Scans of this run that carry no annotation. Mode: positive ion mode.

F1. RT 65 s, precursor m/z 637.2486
| Peak m/z | Relative intensity |
| --- | --- |
| 111.929 | 3 |
| 132.078 | 4 |
| 146.059 | 14 |
| 159.090 | 8 |
| 175.102 | 5 |
| 186.081 | 4 |
| 188.070 | 100 |
| 189.073 | 11 |
| 205.096 | 33 |
| 206.100 | 5 |
| 278.059 | 3 |
| 377.164 | 3 |

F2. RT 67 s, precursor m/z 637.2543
| Peak m/z | Relative intensity |
| --- | --- |
| 118.062 | 4 |
| 132.078 | 4 |
| 144.081 | 7 |
| 146.061 | 13 |
| 147.059 | 5 |
| 159.091 | 4 |
| 188.069 | 100 |
| 189.073 | 11 |
| 190.072 | 4 |
| 205.096 | 20 |
| 206.105 | 11 |
| 217.075 | 7 |
| 242.149 | 3 |
| 245.069 | 5 |
| 263.150 | 4 |
| 281.116 | 4 |
| 301.183 | 4 |
| 333.164 | 3 |
| 337.189 | 4 |
| 400.218 | 3 |
| 413.186 | 3 |
| 447.165 | 3 |

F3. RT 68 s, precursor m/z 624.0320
| Peak m/z | Relative intensity |
| --- | --- |
| 289.943 | 4 |
| 393.970 | 6 |
| 455.985 | 4 |
| 475.996 | 5 |
| 477.989 | 7 |
| 540.006 | 15 |
| 558.017 | 7 |
| 622.029 | 100 |

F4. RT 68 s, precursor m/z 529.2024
| Peak m/z | Relative intensity |
| --- | --- |
| 101.074 | 14 |
| 127.036 | 18 |
| 144.082 | 16 |
| 146.057 | 23 |
| 156.034 | 22 |
| 188.071 | 100 |
| 189.075 | 18 |
| 205.101 | 38 |
| 217.098 | 15 |
| 229.097 | 34 |
| 230.084 | 21 |
| 235.107 | 22 |
| 236.104 | 18 |
| 246.024 | 14 |
| 255.103 | 18 |
| 264.097 | 16 |
| 265.084 | 16 |
| 272.118 | 32 |
| 302.174 | 16 |
| 332.113 | 23 |
| 333.113 | 18 |
| 349.135 | 43 |

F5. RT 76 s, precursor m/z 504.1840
| Peak m/z | Relative intensity |
| --- | --- |
| 120.043 | 22 |
| 128.045 | 17 |
| 159.120 | 19 |
| 163.078 | 15 |
| 169.132 | 16 |
| 174.131 | 16 |
| 188.075 | 15 |
| 229.152 | 22 |
| 237.097 | 37 |
| 238.097 | 27 |
| 253.090 | 17 |
| 255.071 | 15 |
| 265.085 | 90 |
| 266.097 | 18 |
| 268.141 | 15 |
| 282.089 | 47 |
| 297.113 | 100 |
| 298.119 | 30 |
| 308.031 | 23 |
| 318.054 | 22 |
| 318.674 | 15 |
| 328.152 | 41 |

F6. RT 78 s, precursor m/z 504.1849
| Peak m/z | Relative intensity |
| --- | --- |
| 136.076 | 16 |
| 166.054 | 16 |
| 169.094 | 17 |
| 185.103 | 18 |
| 188.067 | 19 |
| 222.070 | 16 |
| 225.121 | 16 |
| 236.068 | 17 |
| 243.130 | 19 |
| 253.085 | 22 |
| 265.084 | 27 |
| 266.088 | 42 |
| 267.098 | 30 |
| 282.090 | 17 |
| 297.112 | 100 |
| 297.160 | 21 |
| 298.113 | 32 |
| 327.161 | 16 |
| 328.156 | 36 |
| 329.157 | 29 |
| 335.129 | 17 |
| 359.189 | 15 |

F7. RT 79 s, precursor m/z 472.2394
| Peak m/z | Relative intensity |
| --- | --- |
| 127.091 | 21 |
| 130.049 | 13 |
| 132.044 | 13 |
| 143.119 | 18 |
| 155.082 | 43 |
| 198.113 | 15 |
| 205.081 | 22 |
| 206.074 | 17 |
| 206.094 | 14 |
| 232.113 | 16 |
| 240.169 | 16 |
| 248.143 | 15 |
| 259.128 | 24 |
| 269.167 | 25 |
| 284.115 | 22 |
| 300.152 | 23 |
| 327.121 | 100 |
| 345.127 | 47 |
| 360.084 | 15 |
| 438.224 | 14 |
| 469.135 | 16 |
| 472.240 | 16 |

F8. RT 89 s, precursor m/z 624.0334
| Peak m/z | Relative intensity |
| --- | --- |
| 331.952 | 3 |
| 393.969 | 4 |
| 455.985 | 3 |
| 477.988 | 6 |
| 540.006 | 13 |
| 558.013 | 5 |
| 622.029 | 100 |
| 624.039 | 3 |

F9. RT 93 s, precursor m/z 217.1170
| Peak m/z | Relative intensity |
| --- | --- |
| 117.057 | 4 |
| 118.064 | 5 |
| 119.072 | 4 |
| 120.079 | 4 |
| 121.088 | 5 |
| 130.042 | 7 |
| 131.048 | 4 |
| 145.051 | 4 |
| 146.036 | 5 |
| 146.060 | 4 |
| 147.067 | 22 |
| 148.076 | 16 |
| 174.032 | 3 |
| 175.062 | 13 |
| 176.047 | 3 |
| 176.068 | 6 |
| 177.055 | 11 |
| 188.047 | 5 |
| 203.057 | 19 |
| 204.064 | 11 |
| 205.073 | 100 |

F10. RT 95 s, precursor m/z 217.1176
| Peak m/z | Relative intensity |
| --- | --- |
| 104.049 | 5 |
| 117.058 | 4 |
| 118.064 | 4 |
| 119.071 | 5 |
| 121.087 | 6 |
| 130.043 | 3 |
| 130.065 | 4 |
| 145.052 | 5 |
| 146.035 | 4 |
| 146.060 | 6 |
| 147.067 | 21 |
| 148.074 | 14 |
| 158.034 | 4 |
| 174.031 | 4 |
| 175.062 | 5 |
| 176.069 | 8 |
| 177.054 | 9 |
| 188.049 | 5 |
| 202.052 | 3 |
| 203.058 | 28 |
| 204.064 | 11 |
| 205.073 | 100 |

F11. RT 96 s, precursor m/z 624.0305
| Peak m/z | Relative intensity |
| --- | --- |
| 413.974 | 3 |
| 475.991 | 4 |
| 477.986 | 8 |
| 540.005 | 17 |
| 558.017 | 5 |
| 622.030 | 100 |
| 624.035 | 3 |

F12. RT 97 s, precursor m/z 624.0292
| Peak m/z | Relative intensity |
| --- | --- |
| 393.969 | 4 |
| 475.994 | 4 |
| 477.989 | 6 |
| 540.006 | 15 |
| 558.016 | 6 |
| 622.030 | 100 |
| 624.032 | 3 |

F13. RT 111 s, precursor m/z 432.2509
| Peak m/z | Relative intensity |
| --- | --- |
| 116.068 | 4 |
| 128.103 | 5 |
| 136.063 | 5 |
| 143.117 | 9 |
| 166.119 | 5 |
| 169.131 | 4 |
| 187.144 | 38 |
| 188.148 | 10 |
| 189.085 | 4 |
| 193.042 | 4 |
| 200.245 | 4 |
| 203.130 | 3 |
| 215.134 | 5 |
| 217.118 | 100 |
| 218.118 | 13 |
| 218.147 | 6 |
| 254.066 | 4 |
| 272.147 | 5 |
| 277.100 | 3 |
| 312.187 | 4 |
| 317.135 | 4 |
| 340.819 | 3 |

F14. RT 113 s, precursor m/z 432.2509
| Peak m/z | Relative intensity |
| --- | --- |
| 98.057 | 4 |
| 101.069 | 4 |
| 102.052 | 5 |
| 142.122 | 12 |
| 143.115 | 7 |
| 149.081 | 3 |
| 150.053 | 4 |
| 160.089 | 3 |
| 185.041 | 4 |
| 185.089 | 4 |
| 187.142 | 68 |
| 188.144 | 7 |
| 196.095 | 5 |
| 200.109 | 4 |
| 201.125 | 4 |
| 215.142 | 7 |
| 217.118 | 100 |
| 218.120 | 27 |
| 277.155 | 4 |
| 282.108 | 4 |
| 300.979 | 3 |
| 375.069 | 4 |

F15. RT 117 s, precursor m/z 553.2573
| Peak m/z | Relative intensity |
| --- | --- |
| 127.037 | 22 |
| 164.114 | 13 |
| 194.118 | 13 |
| 229.148 | 19 |
| 230.141 | 29 |
| 256.095 | 100 |
| 257.098 | 44 |
| 307.165 | 52 |
| 308.163 | 16 |
| 309.181 | 16 |
| 310.124 | 13 |
| 313.061 | 14 |
| 323.144 | 17 |
| 339.085 | 13 |
| 341.184 | 16 |
| 344.093 | 13 |
| 355.184 | 36 |
| 390.228 | 14 |
| 391.202 | 18 |
| 436.236 | 21 |
| 455.197 | 13 |
| 463.200 | 15 |

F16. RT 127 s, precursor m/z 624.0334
| Peak m/z | Relative intensity |
| --- | --- |
| 393.969 | 4 |
| 455.986 | 4 |
| 475.991 | 4 |
| 477.989 | 8 |
| 540.004 | 13 |
| 558.017 | 6 |
| 622.029 | 100 |
| 624.031 | 3 |

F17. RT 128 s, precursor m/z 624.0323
| Peak m/z | Relative intensity |
| --- | --- |
| 331.950 | 4 |
| 393.970 | 5 |
| 413.975 | 3 |
| 455.983 | 4 |
| 475.994 | 5 |
| 477.985 | 8 |
| 540.007 | 16 |
| 558.016 | 5 |
| 622.029 | 100 |

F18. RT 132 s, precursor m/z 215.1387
| Peak m/z | Relative intensity |
| --- | --- |
| 68.095 | 8 |
| 113.002 | 9 |
| 117.058 | 25 |
| 130.027 | 8 |
| 132.094 | 7 |
| 133.050 | 9 |
| 135.122 | 8 |
| 138.963 | 8 |
| 144.079 | 29 |
| 145.051 | 9 |
| 146.061 | 23 |
| 147.070 | 15 |
| 168.080 | 15 |
| 170.043 | 7 |
| 174.054 | 28 |
| 174.996 | 8 |
| 175.061 | 19 |
| 176.931 | 7 |
| 200.062 | 7 |
| 202.050 | 23 |
| 203.057 | 100 |
| 204.990 | 8 |

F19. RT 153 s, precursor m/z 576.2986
| Peak m/z | Relative intensity |
| --- | --- |
| 110.070 | 32 |
| 155.090 | 40 |
| 173.094 | 18 |
| 195.112 | 24 |
| 213.120 | 37 |
| 214.122 | 21 |
| 216.124 | 21 |
| 217.117 | 65 |
| 218.116 | 19 |
| 231.093 | 21 |
| 235.116 | 61 |
| 249.095 | 18 |
| 259.136 | 17 |
| 266.120 | 30 |
| 314.167 | 100 |
| 315.168 | 25 |
| 345.158 | 21 |
| 363.178 | 25 |
| 391.166 | 20 |
| 420.221 | 18 |
| 500.232 | 23 |
| 573.310 | 21 |

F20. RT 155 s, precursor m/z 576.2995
| Peak m/z | Relative intensity |
| --- | --- |
| 110.072 | 30 |
| 126.055 | 21 |
| 127.038 | 25 |
| 155.092 | 22 |
| 156.096 | 26 |
| 183.146 | 21 |
| 213.121 | 44 |
| 215.136 | 21 |
| 216.120 | 19 |
| 217.118 | 98 |
| 226.117 | 26 |
| 235.116 | 39 |
| 244.092 | 19 |
| 266.123 | 67 |
| 285.114 | 21 |
| 298.672 | 25 |
| 314.168 | 100 |
| 314.225 | 20 |
| 345.173 | 22 |
| 419.720 | 20 |
| 517.265 | 19 |
| 573.318 | 29 |

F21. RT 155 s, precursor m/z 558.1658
| Peak m/z | Relative intensity |
| --- | --- |
| 120.080 | 99 |
| 122.026 | 29 |
| 146.092 | 26 |
| 176.103 | 24 |
| 196.073 | 24 |
| 221.126 | 51 |
| 222.084 | 42 |
| 222.128 | 26 |
| 240.097 | 58 |
| 249.120 | 32 |
| 252.131 | 100 |
| 258.105 | 36 |
| 269.094 | 50 |
| 270.099 | 25 |
| 272.067 | 36 |
| 290.080 | 44 |
| 292.094 | 24 |
| 300.133 | 30 |
| 328.132 | 32 |
| 393.082 | 54 |
| 411.094 | 51 |
| 429.179 | 25 |

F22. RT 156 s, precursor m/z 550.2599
| Peak m/z | Relative intensity |
| --- | --- |
| 110.071 | 13 |
| 130.049 | 7 |
| 155.077 | 7 |
| 214.126 | 11 |
| 219.082 | 10 |
| 229.153 | 17 |
| 235.081 | 100 |
| 236.080 | 8 |
| 244.130 | 8 |
| 294.116 | 21 |
| 304.102 | 79 |
| 305.103 | 17 |
| 322.113 | 68 |
| 323.114 | 14 |
| 389.190 | 22 |
| 407.201 | 34 |
| 408.210 | 8 |
| 417.186 | 46 |
| 418.190 | 10 |
| 435.196 | 30 |
| 436.199 | 13 |
| 550.261 | 15 |

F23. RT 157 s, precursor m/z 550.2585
| Peak m/z | Relative intensity |
| --- | --- |
| 110.069 | 13 |
| 193.070 | 10 |
| 217.070 | 10 |
| 229.149 | 10 |
| 235.081 | 85 |
| 236.083 | 12 |
| 254.080 | 9 |
| 261.103 | 9 |
| 294.117 | 31 |
| 304.102 | 100 |
| 305.103 | 15 |
| 306.109 | 9 |
| 322.113 | 99 |
| 323.115 | 22 |
| 389.189 | 31 |
| 407.198 | 37 |
| 408.202 | 20 |
| 417.185 | 47 |
| 418.192 | 11 |
| 435.197 | 36 |
| 436.203 | 13 |
| 550.262 | 20 |

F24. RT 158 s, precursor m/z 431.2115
| Peak m/z | Relative intensity |
| --- | --- |
| 112.041 | 19 |
| 116.070 | 100 |
| 158.045 | 17 |
| 175.069 | 53 |
| 183.105 | 19 |
| 183.147 | 16 |
| 185.052 | 30 |
| 187.147 | 17 |
| 197.130 | 32 |
| 198.056 | 16 |
| 199.056 | 16 |
| 203.068 | 26 |
| 204.070 | 16 |
| 217.115 | 19 |
| 226.116 | 19 |
| 229.150 | 33 |
| 230.134 | 15 |
| 270.138 | 23 |
| 285.129 | 16 |
| 288.161 | 17 |
| 298.137 | 28 |
| 317.149 | 20 |

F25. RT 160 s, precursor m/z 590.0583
| Peak m/z | Relative intensity |
| --- | --- |
| 115.089 | 17 |
| 144.077 | 19 |
| 151.045 | 17 |
| 155.079 | 31 |
| 186.084 | 24 |
| 217.119 | 24 |
| 226.117 | 43 |
| 230.141 | 21 |
| 244.124 | 20 |
| 255.135 | 17 |
| 263.133 | 33 |
| 264.127 | 19 |
| 266.119 | 21 |
| 272.144 | 22 |
| 283.144 | 18 |
| 309.178 | 18 |
| 341.148 | 100 |
| 342.150 | 49 |
| 380.187 | 17 |
| 389.171 | 75 |
| 390.173 | 58 |
| 407.180 | 20 |

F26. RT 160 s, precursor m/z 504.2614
| Peak m/z | Relative intensity |
| --- | --- |
| 116.069 | 20 |
| 120.079 | 14 |
| 128.106 | 15 |
| 173.128 | 100 |
| 175.075 | 18 |
| 178.092 | 12 |
| 189.122 | 14 |
| 192.101 | 43 |
| 201.122 | 91 |
| 202.125 | 15 |
| 213.124 | 12 |
| 215.135 | 19 |
| 226.118 | 15 |
| 229.117 | 17 |
| 244.120 | 14 |
| 261.123 | 13 |
| 279.101 | 12 |
| 313.104 | 11 |
| 316.148 | 24 |
| 328.117 | 22 |
| 328.154 | 16 |
| 330.169 | 48 |

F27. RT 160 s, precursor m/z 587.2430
| Peak m/z | Relative intensity |
| --- | --- |
| 110.067 | 10 |
| 115.090 | 9 |
| 155.078 | 10 |
| 173.096 | 11 |
| 198.090 | 12 |
| 213.116 | 11 |
| 226.121 | 12 |
| 246.105 | 10 |
| 247.120 | 11 |
| 263.141 | 15 |
| 264.123 | 22 |
| 273.122 | 11 |
| 341.148 | 100 |
| 342.151 | 19 |
| 371.153 | 30 |
| 372.168 | 11 |
| 389.170 | 64 |
| 390.171 | 28 |
| 391.180 | 10 |
| 407.176 | 16 |
| 425.196 | 13 |
| 552.214 | 12 |

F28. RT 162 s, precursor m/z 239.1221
| Peak m/z | Relative intensity |
| --- | --- |
| 119.048 | 31 |
| 120.050 | 9 |
| 134.096 | 11 |
| 137.059 | 31 |
| 149.046 | 11 |
| 162.055 | 11 |
| 164.070 | 100 |
| 165.070 | 30 |
| 178.081 | 16 |
| 179.084 | 9 |
| 190.075 | 12 |
| 191.087 | 10 |
| 192.094 | 10 |
| 194.071 | 10 |
| 195.080 | 11 |
| 208.086 | 23 |
| 209.095 | 10 |
| 217.059 | 11 |
| 223.073 | 12 |
| 225.090 | 9 |
| 236.079 | 10 |
| 237.092 | 13 |

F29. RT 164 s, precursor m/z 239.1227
| Peak m/z | Relative intensity |
| --- | --- |
| 91.053 | 10 |
| 119.047 | 18 |
| 134.096 | 7 |
| 137.060 | 40 |
| 149.046 | 17 |
| 164.070 | 100 |
| 165.071 | 20 |
| 176.067 | 6 |
| 177.078 | 7 |
| 179.084 | 10 |
| 195.079 | 9 |
| 206.069 | 10 |
| 208.087 | 10 |
| 209.093 | 9 |
| 211.077 | 6 |
| 220.081 | 7 |
| 221.094 | 7 |
| 223.110 | 10 |
| 224.083 | 7 |
| 224.116 | 6 |
| 225.088 | 10 |
| 226.096 | 7 |

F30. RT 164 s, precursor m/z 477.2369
| Peak m/z | Relative intensity |
| --- | --- |
| 110.071 | 12 |
| 116.073 | 7 |
| 120.084 | 10 |
| 148.116 | 9 |
| 159.090 | 9 |
| 164.070 | 100 |
| 204.063 | 7 |
| 216.122 | 8 |
| 217.117 | 8 |
| 230.135 | 7 |
| 241.120 | 8 |
| 253.121 | 10 |
| 266.124 | 8 |
| 281.122 | 11 |
| 283.131 | 13 |
| 300.158 | 9 |
| 302.163 | 7 |
| 314.171 | 22 |
| 428.184 | 8 |
| 446.201 | 8 |
| 475.219 | 30 |
| 477.230 | 11 |

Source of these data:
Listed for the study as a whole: Homo sapiens, Rattus norvegicus
Instrument: maXis
Preparation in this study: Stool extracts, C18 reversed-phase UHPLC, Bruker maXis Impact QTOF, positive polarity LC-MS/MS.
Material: stool
Method: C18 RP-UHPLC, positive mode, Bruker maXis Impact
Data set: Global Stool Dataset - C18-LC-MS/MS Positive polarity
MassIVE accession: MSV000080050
